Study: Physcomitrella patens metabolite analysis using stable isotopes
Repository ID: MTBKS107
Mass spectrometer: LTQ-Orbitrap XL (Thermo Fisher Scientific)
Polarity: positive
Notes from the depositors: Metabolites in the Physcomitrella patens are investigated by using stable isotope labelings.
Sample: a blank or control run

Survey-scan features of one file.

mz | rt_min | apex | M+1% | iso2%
325.256 | 40.53 | 1.4e4 | - | -
755.536 | 40.53 | 1.0e4 | - | -
909.613 | 40.53 | 9.6e3 | 48 | -
886.537 | 40.53 | 6.3e3 | - | -
895.597 | 40.53 | 5.9e3 | - | -
205.642 | 40.53 | 3.9e3 | - | -
383.259 | 40.57 | 7.2e3 | - | -
257.211 | 40.57 | 4.6e3 | - | -
235.169 | 40.57 | 3.8e3 | - | -
253.180 | 40.57 | 3.6e3 | - | -
446.330 | 40.57 | 3.0e3 | - | -
330.300 | 40.57 | 3.0e3 | - | -
275.201 | 40.62 | 3.2e3 | - | -
451.353 | 40.66 | 5.4e3 | - | -
239.201 | 40.66 | 3.2e3 | - | -
256.227 | 40.70 | 1.3e4 | - | -
323.240 | 40.70 | 6.7e3 | - | -
464.129 | 40.70 | 3.1e3 | - | -
329.196 | 40.70 | 2.9e3 | - | -
756.539 | 40.75 | 5.2e3 | - | -
740.523 | 40.75 | 5.0e3 | - | -
378.212 | 40.75 | 4.2e3 | - | -
540.338 | 40.75 | 3.9e3 | - | -
546.364 | 40.75 | 3.1e3 | - | -
532.348 | 40.79 | 1.3e4 | - | -
497.311 | 40.79 | 1.2e4 | - | -
111.522 | 40.79 | 3.6e3 | - | -
329.232 | 40.79 | 3.2e3 | - | -
366.212 | 40.79 | 3.1e3 | - | -
502.301 | 40.79 | 2.9e3 | - | -
111.117 | 40.83 | 2.9e4 | - | -
852.560 | 40.83 | 2.3e4 | - | -
313.237 | 40.83 | 9.4e3 | - | -
562.359 | 40.83 | 4.1e3 | - | -
186.981 | 40.83 | 3.8e3 | - | -
576.374 | 40.83 | 3.4e3 | - | -
594.349 | 40.83 | 3.4e3 | - | -
494.332 | 40.83 | 3.3e3 | - | -
181.122 | 40.83 | 3.1e3 | - | -
418.316 | 40.83 | 3.1e3 | - | -
568.333 | 40.83 | 3.1e3 | - | -
316.212 | 40.83 | 2.8e3 | - | -
391.307 | 40.88 | 1.3e4 | - | -
524.307 | 40.88 | 3.9e3 | - | -
592.369 | 40.88 | 3.7e3 | - | -
340.238 | 40.88 | 2.7e3 | - | -
436.254 | 40.92 | 6.1e3 | - | -
496.312 | 40.92 | 3.7e3 | - | -
382.243 | 40.92 | 3.1e3 | - | -
837.536 | 40.96 | 3.5e3 | - | -
516.317 | 40.96 | 2.7e3 | - | -
226.155 | 41.01 | 1.8e4 | - | -
314.342 | 41.05 | 3.1e4 | 23 | -
404.301 | 41.05 | 2.8e3 | - | -
343.258 | 41.10 | 3.0e3 | - | -
374.363 | 41.14 | 2.5e4 | - | -
522.327 | 41.14 | 6.6e3 | - | -
450.306 | 41.14 | 6.3e3 | - | -
385.379 | 41.14 | 5.4e3 | - | -
440.268 | 41.14 | 3.3e3 | - | -
460.327 | 41.14 | 3.2e3 | - | -
464.358 | 41.14 | 3.0e3 | - | -
406.138 | 41.14 | 2.8e3 | - | -
500.307 | 41.14 | 2.8e3 | - | -
100.510 | 41.18 | 4.0e3 | - | -
137.132 | 41.18 | 3.4e3 | - | -
402.321 | 41.18 | 3.2e3 | - | -
534.364 | 41.18 | 2.9e3 | - | -
434.238 | 41.18 | 2.9e3 | - | -
432.388 | 41.18 | 2.8e3 | - | -
354.212 | 41.18 | 2.7e3 | - | -
494.812 | 41.22 | 5.1e3 | - | -
721.444 | 41.22 | 3.6e3 | - | -
546.327 | 41.22 | 3.1e3 | - | -
369.384 | 41.27 | 5.9e3 | - | -
386.327 | 41.27 | 5.6e3 | - | -
201.008 | 41.27 | 2.8e3 | - | -
149.956 | 41.27 | 2.8e3 | - | -
228.196 | 41.31 | 1.4e4 | - | -
437.374 | 41.31 | 1.2e4 | 25 | -
504.353 | 41.31 | 3.5e3 | - | -
582.348 | 41.31 | 3.3e3 | - | -
414.321 | 41.31 | 3.2e3 | - | -
197.081 | 41.31 | 3.2e3 | - | -
697.470 | 41.31 | 2.9e3 | - | -
244.191 | 41.35 | 2.2e4 | - | -
409.342 | 41.35 | 1.2e4 | - | -
431.384 | 41.35 | 9.3e3 | - | -
482.296 | 41.35 | 5.4e3 | - | -
244.227 | 41.49 | 5.8e3 | - | -
352.321 | 41.49 | 4.6e3 | - | -
265.253 | 41.49 | 3.5e3 | - | -
341.243 | 41.53 | 3.5e3 | - | -
453.369 | 41.57 | 2.1e4 | 23 | -
605.143 | 41.57 | 3.1e3 | - | -
444.295 | 41.57 | 2.7e3 | - | -
417.369 | 41.62 | 7.0e3 | - | -
290.196 | 41.62 | 3.1e3 | - | -
560.343 | 41.62 | 2.7e3 | - | -
520.348 | 41.66 | 4.6e3 | - | -
484.312 | 41.66 | 4.0e3 | - | -
606.385 | 41.66 | 3.3e3 | - | -
173.132 | 41.66 | 3.0e3 | - | -
760.514 | 41.66 | 2.9e3 | - | -
502.301 | 41.66 | 2.7e3 | - | -
372.347 | 41.71 | 6.5e3 | - | -
506.333 | 41.71 | 6.3e3 | - | -
412.254 | 41.71 | 5.0e3 | - | -
502.338 | 41.71 | 3.1e3 | - | -
390.212 | 41.71 | 3.0e3 | - | -
526.322 | 41.75 | 3.9e3 | - | -
878.575 | 41.75 | 3.7e3 | - | -
169.086 | 41.75 | 2.9e3 | - | -
464.322 | 41.80 | 2.8e3 | - | -
299.258 | 41.89 | 6.2e3 | - | -
246.668 | 41.89 | 5.7e3 | - | -
226.657 | 41.89 | 5.2e3 | - | -
302.269 | 41.89 | 4.6e3 | - | -
197.664 | 41.89 | 3.9e3 | - | -
352.339 | 41.89 | 3.3e3 | - | -
568.191 | 41.89 | 2.9e3 | - | -
285.224 | 41.93 | 1.3e4 | - | -
227.201 | 41.93 | 9.4e3 | - | -
386.363 | 41.93 | 5.9e3 | - | -
719.486 | 41.93 | 5.5e3 | - | -
741.470 | 41.93 | 3.6e3 | - | -
342.264 | 41.93 | 3.1e3 | - | -
853.563 | 41.98 | 1.2e4 | - | -
618.385 | 41.98 | 1.1e4 | - | -
328.248 | 41.98 | 6.8e3 | - | -
754.523 | 41.98 | 5.8e3 | - | -
523.410 | 42.02 | 3.6e3 | - | -
319.284 | 42.02 | 2.9e3 | - | -
336.311 | 42.02 | 2.9e3 | - | -
702.479 | 42.02 | 2.7e3 | - | -
402.321 | 42.02 | 2.7e3 | - | -
309.206 | 42.02 | 2.7e3 | - | -
720.490 | 42.07 | 3.0e3 | - | -
470.296 | 42.07 | 2.7e3 | - | -
332.120 | 42.16 | 1.3e4 | 23 | -
197.537 | 42.16 | 7.0e3 | - | -
299.062 | 42.16 | 5.7e3 | - | -
409.031 | 42.16 | 4.3e3 | - | -
622.380 | 42.16 | 3.2e3 | - | -
322.078 | 42.16 | 3.1e3 | - | -
188.620 | 42.16 | 2.7e3 | - | -
281.051 | 42.20 | 1.9e4 | - | -
248.059 | 42.20 | 8.3e3 | - | -
306.264 | 42.20 | 6.4e3 | - | -
738.499 | 42.20 | 5.5e3 | - | -
282.051 | 42.20 | 5.1e3 | - | -
197.668 | 42.20 | 3.7e3 | - | -
226.060 | 42.20 | 3.4e3 | - | -
370.789 | 42.25 | 3.9e3 | - | -
387.238 | 42.25 | 3.1e3 | - | -
420.296 | 42.25 | 2.9e3 | - | -
329.278 | 42.25 | 2.7e3 | - | -
205.642 | 42.30 | 4.5e3 | - | -
579.366 | 42.34 | 6.9e3 | - | -
861.549 | 42.34 | 4.1e3 | - | -
397.217 | 42.34 | 4.0e3 | - | -
406.316 | 42.34 | 3.9e3 | - | -
578.608 | 42.34 | 3.3e3 | - | -
736.480 | 42.34 | 2.9e3 | - | -
173.154 | 42.34 | 2.8e3 | - | -
227.128 | 42.34 | 2.8e3 | - | -
649.402 | 42.34 | 2.7e3 | - | -
835.533 | 42.39 | 3.1e4 | - | -
250.180 | 42.39 | 6.8e3 | - | -
506.392 | 42.39 | 4.1e3 | - | -
576.507 | 42.39 | 4.0e3 | - | -
113.017 | 42.39 | 3.5e3 | - | -
302.196 | 42.39 | 3.0e3 | - | -
197.081 | 42.39 | 2.9e3 | - | -
382.242 | 42.39 | 2.8e3 | - | -
381.243 | 42.43 | 2.5e4 | 16 | -
399.358 | 42.48 | 1.0e4 | - | -
836.537 | 42.57 | 1.5e4 | - | -
575.503 | 42.57 | 8.4e3 | - | -
100.510 | 42.57 | 3.1e3 | - | -
693.450 | 42.57 | 3.1e3 | - | -
568.333 | 42.57 | 2.9e3 | - | -
390.285 | 42.62 | 2.9e3 | - | -
343.259 | 42.67 | 2.7e3 | - | -
617.381 | 42.72 | 2.6e4 | - | -
346.285 | 42.72 | 1.0e4 | - | -
409.183 | 42.72 | 7.3e3 | - | -
354.285 | 42.72 | 4.9e3 | - | -
197.664 | 42.72 | 4.6e3 | - | -
490.337 | 42.72 | 4.6e3 | - | -
510.327 | 42.72 | 4.6e3 | - | -
458.348 | 42.72 | 3.4e3 | - | -
486.291 | 42.72 | 3.3e3 | - | -
608.364 | 42.72 | 3.2e3 | - | -
482.405 | 42.72 | 3.0e3 | - | -
477.344 | 42.72 | 2.9e3 | - | -
560.379 | 42.72 | 2.8e3 | - | -
532.385 | 42.72 | 2.8e3 | - | -
271.154 | 42.72 | 2.7e3 | - | -
158.154 | 42.76 | 3.2e4 | - | -
281.248 | 42.76 | 2.4e4 | - | -
735.481 | 42.76 | 8.5e3 | - | -
707.465 | 42.76 | 3.9e3 | - | -
460.327 | 42.76 | 2.7e3 | - | -
684.444 | 42.81 | 1.4e4 | 37 | -
737.496 | 42.81 | 1.4e4 | - | -
505.389 | 42.81 | 1.3e4 | - | -
416.264 | 42.81 | 3.2e3 | - | -
604.369 | 42.81 | 2.8e3 | - | -
400.379 | 42.85 | 1.0e4 | - | -
701.475 | 42.85 | 3.9e3 | 56 | -
508.348 | 42.85 | 2.7e3 | - | -
590.353 | 42.85 | 2.7e3 | - | -
282.251 | 42.90 | 4.3e3 | - | -
622.380 | 42.90 | 3.3e3 | - | -
354.212 | 42.90 | 2.8e3 | - | -
309.206 | 42.90 | 2.8e3 | - | -
580.369 | 42.95 | 5.5e3 | - | -
464.322 | 42.95 | 3.3e3 | - | -
576.374 | 42.95 | 2.8e3 | - | -
445.280 | 42.95 | 2.7e3 | - | -
838.554 | 42.95 | 2.7e3 | - | -
284.267 | 42.99 | 3.3e3 | - | -
578.353 | 43.04 | 4.2e3 | - | -
590.390 | 43.04 | 2.9e3 | - | -
634.380 | 43.09 | 4.3e3 | - | -
524.343 | 43.09 | 3.5e3 | - | -
578.389 | 43.09 | 2.9e3 | - | -
374.217 | 43.09 | 2.8e3 | - | -
633.376 | 43.13 | 4.9e3 | - | -
197.661 | 43.13 | 3.7e3 | - | -
745.502 | 43.13 | 3.7e3 | - | -
265.253 | 43.13 | 3.5e3 | - | -
139.988 | 43.13 | 3.0e3 | - | -
171.138 | 43.13 | 2.8e3 | - | -
606.385 | 43.13 | 2.8e3 | - | -
312.363 | 43.18 | 1.7e4 | - | -
468.280 | 43.18 | 6.3e3 | - | -
688.491 | 43.18 | 3.1e3 | - | -
636.396 | 43.18 | 2.9e3 | - | -
366.249 | 43.18 | 2.8e3 | - | -
564.374 | 43.23 | 5.5e3 | - | -
253.180 | 43.23 | 4.0e3 | - | -
478.338 | 43.23 | 3.2e3 | - | -
350.305 | 43.27 | 7.4e3 | - | -
253.216 | 43.32 | 3.1e3 | - | -
299.240 | 43.37 | 1.1e4 | - | -
534.364 | 43.37 | 4.9e3 | - | -
347.298 | 43.37 | 4.8e3 | - | -
279.159 | 43.42 | 1.5e4 | - | -
330.290 | 43.42 | 7.2e3 | - | -
149.023 | 43.42 | 3.3e3 | - | -
604.369 | 43.42 | 2.9e3 | - | -
488.322 | 43.46 | 3.2e3 | - | -
400.306 | 43.46 | 3.1e3 | - | -
423.358 | 43.51 | 1.8e4 | - | -
428.249 | 43.56 | 3.3e3 | - | -
327.253 | 43.61 | 2.9e3 | - | -
476.322 | 43.65 | 4.7e3 | - | -
424.362 | 43.65 | 4.2e3 | - | -
197.096 | 43.65 | 4.0e3 | - | -
155.107 | 43.65 | 3.3e3 | - | -
255.159 | 43.65 | 3.2e3 | - | -
891.229 | 43.65 | 3.0e3 | - | -
468.416 | 43.65 | 2.7e3 | - | -
414.321 | 43.65 | 2.7e3 | - | -
378.285 | 43.65 | 2.7e3 | - | -
516.353 | 43.65 | 2.7e3 | - | -
425.374 | 43.75 | 5.8e3 | - | -
496.340 | 43.75 | 4.8e3 | - | -
746.506 | 43.75 | 2.7e3 | - | -
837.535 | 43.79 | 3.8e3 | - | -
378.212 | 43.79 | 2.9e3 | - | -
374.309 | 43.79 | 2.7e3 | - | -
408.368 | 43.84 | 2.8e3 | - | -
519.367 | 43.84 | 2.7e3 | - | -
442.265 | 43.84 | 2.7e3 | - | -
348.329 | 43.94 | 5.2e3 | - | -
436.451 | 43.94 | 4.4e3 | - | -
325.201 | 43.94 | 2.8e3 | - | -
255.159 | 43.94 | 2.7e3 | - | -
267.268 | 43.98 | 9.0e3 | - | -
280.263 | 43.98 | 4.1e3 | - | -
345.263 | 43.98 | 3.1e3 | - | -
708.512 | 44.03 | 7.2e3 | - | -
718.474 | 44.03 | 4.1e3 | - | -
505.351 | 44.03 | 3.7e3 | - | -
478.338 | 44.03 | 3.2e3 | - | -
654.539 | 44.03 | 3.0e3 | - | -
502.301 | 44.03 | 2.8e3 | - | -
443.268 | 44.03 | 2.8e3 | - | -
516.389 | 44.03 | 2.7e3 | - | -
436.309 | 44.03 | 2.7e3 | - | -
200.201 | 44.12 | 1.1e4 | - | -
368.316 | 44.12 | 6.9e3 | - | -
689.059 | 44.12 | 3.4e3 | - | -
743.486 | 44.12 | 3.2e3 | - | -
447.099 | 44.12 | 2.8e3 | - | -
350.305 | 44.22 | 4.5e3 | - | -
837.552 | 44.22 | 4.5e3 | - | -
523.410 | 44.22 | 2.8e3 | - | -
765.418 | 44.27 | 3.0e3 | - | -
671.465 | 44.32 | 4.0e3 | - | -
425.374 | 44.32 | 3.9e3 | - | -
417.285 | 44.36 | 2.8e3 | - | -
700.463 | 44.36 | 2.7e3 | - | -
416.301 | 44.36 | 2.7e3 | - | -
619.396 | 44.41 | 3.3e3 | - | -
717.471 | 44.46 | 7.3e3 | - | -
736.494 | 44.46 | 4.9e3 | - | -
376.324 | 44.46 | 3.6e3 | - | -
761.497 | 44.46 | 3.3e3 | - | -
197.672 | 44.46 | 3.2e3 | - | -
699.460 | 44.51 | 4.9e3 | - | -
329.278 | 44.51 | 3.7e3 | - | -
362.254 | 44.51 | 3.0e3 | - | -
463.171 | 44.55 | 7.5e3 | - | -
393.240 | 44.55 | 3.8e3 | - | -
578.427 | 44.55 | 2.9e3 | - | -
645.595 | 44.60 | 3.3e3 | - | -
415.342 | 44.60 | 2.9e3 | - | -
326.259 | 44.60 | 2.8e3 | - | -
673.481 | 44.65 | 5.6e3 | - | -
741.471 | 44.65 | 3.2e3 | - | -
465.172 | 44.65 | 3.1e3 | - | -
197.674 | 44.75 | 3.0e3 | - | -
463.338 | 44.79 | 2.9e3 | - | -
446.311 | 44.84 | 3.1e3 | - | -
536.307 | 44.84 | 2.8e3 | - | -
327.078 | 44.89 | 9.3e3 | - | -
197.676 | 44.89 | 2.7e3 | - | -
368.256 | 45.08 | 1.2e4 | - | -
354.240 | 45.08 | 7.5e3 | - | -
312.230 | 45.08 | 4.3e3 | - | -
316.248 | 45.08 | 4.1e3 | - | -
398.327 | 45.08 | 3.1e3 | - | -
384.311 | 45.13 | 3.8e3 | - | -
649.402 | 45.13 | 3.6e3 | - | -
568.192 | 45.13 | 2.9e3 | - | -
604.369 | 45.13 | 2.7e3 | - | -
842.511 | 45.18 | 4.8e3 | - | -
618.421 | 45.18 | 4.0e3 | - | -
281.123 | 45.23 | 5.9e3 | - | -
280.126 | 45.27 | 8.7e3 | - | -
664.456 | 45.27 | 2.9e3 | - | -
358.980 | 45.32 | 8.1e3 | - | -
388.394 | 45.32 | 5.5e3 | - | -
297.058 | 45.37 | 1.1e4 | - | -
834.522 | 45.37 | 7.2e3 | - | -
271.227 | 45.37 | 5.0e3 | - | -
296.259 | 45.37 | 4.4e3 | - | -
498.452 | 45.37 | 4.4e3 | - | -
683.465 | 45.37 | 4.3e3 | - | -
416.265 | 45.37 | 4.0e3 | - | -
484.312 | 45.37 | 3.5e3 | - | -
720.491 | 45.37 | 3.2e3 | - | -
590.427 | 45.37 | 3.2e3 | - | -
672.468 | 45.37 | 3.1e3 | - | -
393.287 | 45.37 | 3.1e3 | - | -
522.291 | 45.37 | 3.0e3 | - | -
774.289 | 45.37 | 2.9e3 | - | -
750.523 | 45.37 | 2.7e3 | - | -
442.265 | 45.37 | 2.7e3 | - | -
938.865 | 45.42 | 3.8e3 | - | -
576.411 | 45.42 | 2.8e3 | - | -
172.170 | 45.46 | 1.1e4 | - | -
464.331 | 45.46 | 3.6e3 | - | -
415.342 | 45.46 | 2.7e3 | - | -
833.518 | 45.51 | 1.6e4 | - | -
696.468 | 45.51 | 1.5e4 | 25 | -
653.536 | 45.51 | 8.1e3 | - | -
663.454 | 45.51 | 6.0e3 | - | -
882.278 | 45.51 | 5.7e3 | - | -
752.507 | 45.51 | 5.1e3 | - | -
764.538 | 45.51 | 4.0e3 | 42 | -
518.369 | 45.51 | 3.9e3 | - | -
384.347 | 45.51 | 3.8e3 | - | -
546.401 | 45.51 | 3.6e3 | - | -
702.479 | 45.51 | 3.5e3 | - | -
584.474 | 45.51 | 3.3e3 | - | -
481.156 | 45.51 | 3.3e3 | - | -
666.429 | 45.51 | 3.2e3 | - | -
542.318 | 45.51 | 2.9e3 | - | -
590.390 | 45.51 | 2.8e3 | - | -
723.460 | 45.56 | 1.4e4 | 52 | -
197.679 | 45.56 | 3.5e3 | - | -
743.487 | 45.56 | 3.0e3 | - | -
656.556 | 45.56 | 2.8e3 | - | -
387.311 | 45.60 | 4.4e3 | - | -
353.145 | 45.60 | 2.9e3 | - | -
592.370 | 45.60 | 2.7e3 | - | -
370.405 | 45.65 | 6.1e3 | - | -
736.481 | 45.65 | 3.0e3 | - | -
459.356 | 45.70 | 3.1e4 | 28 | -
468.416 | 45.70 | 2.4e4 | 30 | -
482.432 | 45.70 | 9.4e3 | - | -
329.268 | 45.70 | 6.6e3 | - | -
723.240 | 45.70 | 5.1e3 | - | -
578.354 | 45.70 | 4.2e3 | - | -
674.484 | 45.70 | 3.7e3 | - | -
